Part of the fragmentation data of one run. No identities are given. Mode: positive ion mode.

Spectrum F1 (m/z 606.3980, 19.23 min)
173.0828 9
226.9505 6
242.9210 5
401.9349 5
441.2874 7
472.8987 7
603.4140 17
603.9379 6
604.4331 7
606.3951 100

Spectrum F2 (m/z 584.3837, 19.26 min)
150.1297 7
163.1142 7
207.1878 9
226.9477 9
385.1899 7
447.9190 9
495.1371 8
541.4507 9
582.4578 7
584.3826 100

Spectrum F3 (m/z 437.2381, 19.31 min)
95.0319 12
119.0493 13
125.1120 13
143.1218 12
302.2993 11
310.2513 12
353.7087 13
421.3712 16
422.3612 24
437.2318 100

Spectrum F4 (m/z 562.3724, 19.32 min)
133.9810 4
226.9454 6
294.9353 4
362.9242 5
430.9148 3
559.3777 10
559.5158 6
560.3741 11
560.5142 5
562.3658 100

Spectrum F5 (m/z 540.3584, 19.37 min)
79.8947 7
181.9865 7
259.1312 8
265.9667 11
300.2584 7
417.2374 7
441.2978 10
469.9253 7
537.5448 7
540.3558 100

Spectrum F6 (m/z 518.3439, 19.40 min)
90.9232 10
136.1070 12
158.9619 10
226.9481 31
381.3012 18
403.2761 12
477.3058 12
515.3536 14
516.3502 21
518.3370 100

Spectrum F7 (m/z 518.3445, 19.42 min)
122.0939 4
158.9633 8
226.9454 5
322.2395 4
379.9213 4
381.2946 4
494.3680 4
515.3550 10
516.3544 6
518.3418 100

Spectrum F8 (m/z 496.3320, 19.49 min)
158.9642 7
226.9524 17
351.2055 4
362.9248 8
427.3060 5
430.9144 6
455.3135 6
460.2815 4
494.5621 6
496.3268 100

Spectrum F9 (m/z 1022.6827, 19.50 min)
185.1609 17
226.9463 16
246.1893 20
311.1980 20
370.2548 15
451.3269 14
564.3999 15
671.4391 24
1004.6830 16
1022.6696 100

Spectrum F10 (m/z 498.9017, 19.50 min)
158.9647 11
226.9504 51
362.9262 10
455.3047 6
456.3235 7
459.6967 6
494.9252 6
496.3298 100
496.8306 60
497.3268 39

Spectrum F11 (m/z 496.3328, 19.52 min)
123.0962 7
226.9489 36
362.9248 10
430.9205 17
456.3015 7
464.1359 6
468.4811 7
485.3449 7
494.5547 10
496.3269 100

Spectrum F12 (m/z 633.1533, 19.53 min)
158.9645 9
226.9505 17
294.9389 7
362.9246 8
430.9199 7
529.5049 7
629.3959 7
631.1201 9
631.4374 21
633.1458 100

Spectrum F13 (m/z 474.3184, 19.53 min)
232.1210 11
267.8400 9
299.1444 9
349.1712 9
403.3119 10
419.8541 12
471.3441 9
472.1587 12
472.3687 9
474.3127 100

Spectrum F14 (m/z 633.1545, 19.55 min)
158.9612 10
218.1198 9
226.9519 12
238.9320 9
574.3125 14
585.7828 12
630.4785 10
630.5498 9
631.4299 37
633.1496 100

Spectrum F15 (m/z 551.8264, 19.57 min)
291.0647 7
350.1903 7
352.2344 9
442.2858 8
482.2238 9
498.2664 8
542.2477 8
542.8132 13
548.3487 8
551.8217 100

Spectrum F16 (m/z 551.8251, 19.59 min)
141.9834 9
262.2926 8
286.1020 9
295.2809 8
340.3319 10
477.2976 8
503.0962 10
548.3093 8
549.8110 12
551.8175 100

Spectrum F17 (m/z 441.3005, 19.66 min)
111.0410 5
184.2353 5
294.9432 6
324.6735 6
358.9618 5
371.1761 8
400.2452 6
438.2420 11
439.3850 6
441.2987 100

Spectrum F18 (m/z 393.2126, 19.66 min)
76.9688 6
157.0434 7
158.9573 7
205.0309 6
277.1184 7
329.2368 5
346.2292 7
390.2817 5
391.1629 10
393.2085 100

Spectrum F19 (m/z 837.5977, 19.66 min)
158.9646 26
172.9641 12
173.0789 13
217.1049 17
226.9515 85
294.9323 16
362.9284 19
430.9134 29
566.8788 26
837.5883 100

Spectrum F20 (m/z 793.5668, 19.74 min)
130.1595 8
158.9605 10
216.9220 8
226.9496 12
293.3074 11
362.9306 8
383.1807 9
589.9100 8
725.6271 10
793.5625 100

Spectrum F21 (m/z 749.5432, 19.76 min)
115.0808 38
164.0054 30
203.1344 30
226.9505 100
250.1306 28
359.1087 32
430.9111 41
489.7497 30
544.9044 31
577.9358 28

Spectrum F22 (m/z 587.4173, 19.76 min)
61.9851 10
129.9890 21
158.9654 15
173.0767 12
261.1373 8
362.9302 16
405.1136 8
481.1372 8
518.9750 8
587.4171 100

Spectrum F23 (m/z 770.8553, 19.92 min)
158.9638 14
226.9500 100
294.9336 7
362.9265 34
430.9128 31
498.8958 36
566.8818 16
567.8829 7
634.8817 16
635.8860 7

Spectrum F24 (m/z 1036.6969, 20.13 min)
158.9645 19
328.1873 23
352.2425 19
441.2695 33
465.3353 26
483.3337 30
484.3416 17
507.2945 19
685.4539 21
1036.6967 100

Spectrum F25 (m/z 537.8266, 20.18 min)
214.9199 5
353.7171 7
357.7252 5
379.7385 14
415.7331 8
424.7391 6
481.2717 6
498.5057 5
511.2850 5
537.8242 100

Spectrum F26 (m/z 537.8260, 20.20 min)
214.9179 28
307.9069 16
361.6774 13
379.7406 48
465.7758 13
481.2863 33
481.8134 13
493.0137 13
510.2614 18
537.8185 100

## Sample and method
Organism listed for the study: Microbial and fungal isolates from lichen
Instrument: maXis
Preparation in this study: Agar plugs extracted with 4:1 ethyl acetate-methanol plus 0.1% TFA, sonicated, dried, resuspended in acetonitrile; UHPLC Kinetex C18 with water/acetonitrile formic acid gradient, maXis Q-TOF, ESI positive, data-dependent MS/MS.
Material: agar culture extract
Study: Lichen isolates
Repository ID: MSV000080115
